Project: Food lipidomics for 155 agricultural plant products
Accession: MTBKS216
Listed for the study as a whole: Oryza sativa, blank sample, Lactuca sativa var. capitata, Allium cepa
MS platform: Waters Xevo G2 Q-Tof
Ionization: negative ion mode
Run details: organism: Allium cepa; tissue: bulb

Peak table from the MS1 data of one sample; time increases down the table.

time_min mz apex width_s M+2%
12.38 142.882 3.1e2 4 -
12.38 692.443 2.9e2 2 -
12.39 219.844 4.1e2 4 -
12.39 195.811 2.5e2 5 -
12.40 672.472 2.5e2 5 -
12.40 199.805 2.0e2 2 -
12.41 732.448 3.2e2 1 -
12.41 166.064 1.7e2 2 -
12.41 144.881 4.4e2 3 -
12.42 693.448 3.5e2 2 -
12.42 485.280 2.4e2 2 -
12.42 148.051 1.7e2 3 -
12.42 120.055 1.7e2 3 -
12.43 221.844 2.8e2 3 -
12.43 673.470 3.4e2 2 -
12.44 197.808 4.3e2 3 -
12.44 673.491 3.4e2 1 -
12.45 231.933 2.1e2 3 -
12.46 322.715 5.7e2 2 -
12.46 106.040 3.5e2 3 -
12.46 672.475 2.2e2 6 -
12.46 226.897 2.1e2 4 -
12.46 485.286 3.7e2 2 -
12.46 195.811 3.2e2 1 -
12.46 754.427 1.7e2 3 -
12.47 144.878 5.9e2 2 -
12.47 123.058 4.0e2 2 -
12.47 324.712 3.7e2 3 -
12.47 221.838 3.3e2 3 -
12.47 219.843 4.6e2 2 -
12.47 162.842 2.8e2 2 -
12.48 691.432 2.8e2 3 -
12.48 226.893 2.6e2 3 -
12.49 322.715 6.3e2 3 -
12.49 694.458 2.2e2 2 -
12.49 134.895 1.8e2 2 -
12.50 101.933 3.0e2 3 -
12.50 693.435 2.2e2 2 -
12.50 109.046 5.2e2 2 -
12.50 697.482 3.2e2 3 -
12.51 320.716 4.3e2 3 -
12.52 182.837 4.4e2 2 -
12.52 670.455 3.5e2 2 -
12.52 199.803 2.1e2 3 -
12.52 195.810 2.7e2 2 -
12.52 201.953 2.3e2 2 -
12.52 696.469 2.2e2 4 -
12.53 157.930 1.9e2 3 -
12.53 219.849 1.9e2 2 -
12.54 693.450 4.2e2 2 -
12.54 123.052 2.2e2 6 -
12.54 322.707 4.1e2 4 -
12.54 197.806 3.9e2 3 -
12.54 870.621 1.7e2 2 -
12.55 219.844 3.9e2 2 -
12.55 142.881 4.3e2 7 -
12.55 195.814 3.6e2 2 -
12.56 146.964 2.0e2 3 -
12.57 221.837 3.4e2 2 -
12.57 670.458 4.1e2 2 -
12.57 698.489 3.3e2 2 -
12.58 697.470 2.9e2 2 -
12.59 694.458 1.8e2 3 -
12.60 187.941 4.6e2 2 -
12.60 106.039 2.8e2 3 -
12.61 320.716 6.2e2 4 -
12.61 693.450 5.1e2 3 -
12.61 697.483 4.4e2 3 -
12.61 692.435 2.9e2 2 -
12.61 148.048 2.7e2 3 -
12.61 146.967 2.3e2 3 -
12.62 691.436 3.4e2 4 -
12.62 130.038 2.1e2 3 -
12.63 698.481 2.1e2 2 -
12.64 107.025 2.2e2 2 -
12.64 224.900 1.8e2 1 -
12.64 150.068 1.7e2 3 -
12.65 324.707 2.0e2 2 -
12.65 231.930 3.0e2 1 -
12.66 695.457 5.1e2 1 -
12.66 144.881 4.8e2 2 -
12.66 162.841 2.3e2 4 -
12.67 136.051 2.3e2 2 -
12.67 288.758 5.1e2 1 -
12.67 672.475 2.7e2 3 -
12.67 693.457 2.2e2 2 -
12.68 767.419 2.5e2 2 -
12.68 157.930 2.4e2 2 -
12.68 123.055 2.6e2 3 -
12.68 174.957 2.1e2 3 -
12.68 162.894 1.7e2 2 -
12.69 322.718 4.7e2 3 -
12.69 695.473 4.4e2 2 -
12.69 137.032 2.1e2 2 -
12.69 195.810 2.1e2 5 -
12.70 692.451 3.2e2 2 -
12.70 101.932 2.2e2 2 -
12.70 430.628 2.1e2 3 -
12.70 322.713 3.7e2 4 -
12.70 134.036 1.9e2 3 -
12.72 255.820 2.6e2 1 -
12.73 157.927 5.8e2 2 -
12.73 219.848 4.0e2 2 -
12.73 182.837 2.4e2 2 -
12.73 699.506 1.8e2 4 -
12.73 187.942 2.5e2 3 -
12.75 124.050 2.3e2 4 -
12.76 106.040 3.8e2 2 -
12.76 692.430 3.0e2 2 -
12.76 672.486 2.4e2 2 -
12.76 691.445 6.0e2 4 -
12.77 123.056 2.3e2 3 -
12.77 318.720 3.0e2 1 -
12.77 698.488 2.3e2 2 -
12.78 695.464 5.8e2 5 -
12.78 146.964 3.0e2 4 -
12.78 697.485 3.0e2 3 -
12.78 255.826 2.2e2 2 -
12.78 174.957 5.4e2 1 -
12.78 142.881 5.2e2 2 -
12.78 219.847 5.2e2 7 -
12.79 737.436 2.3e2 1 -
12.79 318.717 2.1e2 2 -
12.79 257.820 1.9e2 2 -
12.80 187.941 3.1e2 3 -
12.80 313.969 2.0e2 1 -
12.81 187.945 3.1e2 2 -
12.81 190.929 4.7e2 2 -
12.81 141.865 1.8e2 3 -
12.82 182.840 2.5e2 1 -
12.82 187.858 2.2e2 3 -
12.82 261.895 5.1e2 3 -
12.82 146.967 2.0e2 2 -
12.83 164.841 2.3e2 1 -
12.83 100.931 5.6e2 3 -
12.83 162.841 4.0e2 3 -
12.83 134.037 3.0e2 2 -
12.83 696.473 2.0e2 4 -
12.84 673.476 4.3e2 1 -
12.84 672.467 4.1e2 3 -
12.84 692.438 3.0e2 1 -
12.84 187.862 3.1e2 2 -
12.84 694.452 2.5e2 5 -
12.84 158.976 3.9e2 2 -
12.85 322.716 5.3e2 5 -
12.85 670.453 5.3e2 9 -
12.85 693.451 5.5e2 4 -
12.85 221.842 3.4e2 3 -
12.86 124.055 2.0e2 2 -
12.86 123.057 2.7e2 2 -
12.86 106.040 2.2e2 6 -
12.86 112.998 2.0e2 2 -
12.87 691.429 5.2e2 2 -
12.87 148.050 2.5e2 2 -
12.87 144.888 4.1e2 2 -
12.88 703.904 2.2e2 3 -
12.89 146.960 5.4e2 1 -
12.89 693.457 5.3e2 4 -
12.89 188.972 4.7e2 2 -
12.89 130.967 1.9e2 2 -
12.89 318.722 2.4e2 2 -
12.90 321.905 2.5e2 2 -
12.90 691.427 3.7e2 1 -
12.90 187.861 3.5e2 4 -
12.90 324.715 1.8e2 2 -
12.91 169.876 3.7e2 3 -
12.91 696.459 3.5e2 4 -
12.91 263.890 3.1e2 2 -
12.91 137.010 2.7e2 4 -
12.91 304.916 4.2e2 2 -
12.91 146.965 2.7e2 3 -
12.92 100.931 2.6e2 2 -
12.92 310.868 1.8e2 3 -
12.92 142.881 2.8e2 4 -
12.93 670.457 3.1e2 1 -
12.94 167.877 1.8e2 3 -
12.94 144.882 3.4e2 5 -
12.95 320.711 3.0e2 3 -
12.95 210.951 2.5e2 3 -
12.96 146.966 3.4e2 3 -
12.96 106.043 2.6e2 3 -
12.96 170.873 3.4e2 3 -
12.96 127.050 2.4e2 2 -
12.96 130.968 2.3e2 2 -
12.97 697.487 3.3e2 2 -
12.97 691.434 2.3e2 2 -
12.97 318.934 2.0e2 2 -
12.97 100.933 1.8e2 2 -
12.97 112.998 2.1e2 1 -
12.98 671.460 4.7e2 2 -
12.98 150.067 6.3e2 2 -
12.98 160.841 4.5e2 2 -
12.98 696.462 2.2e2 4 -
12.98 188.969 2.1e2 5 -
12.99 322.711 5.5e2 2 -
12.99 324.715 4.9e2 1 -
12.99 130.966 3.4e2 3 -
12.99 693.444 3.4e2 6 -
12.99 185.876 1.8e2 2 -
13.00 695.462 5.3e2 3 -
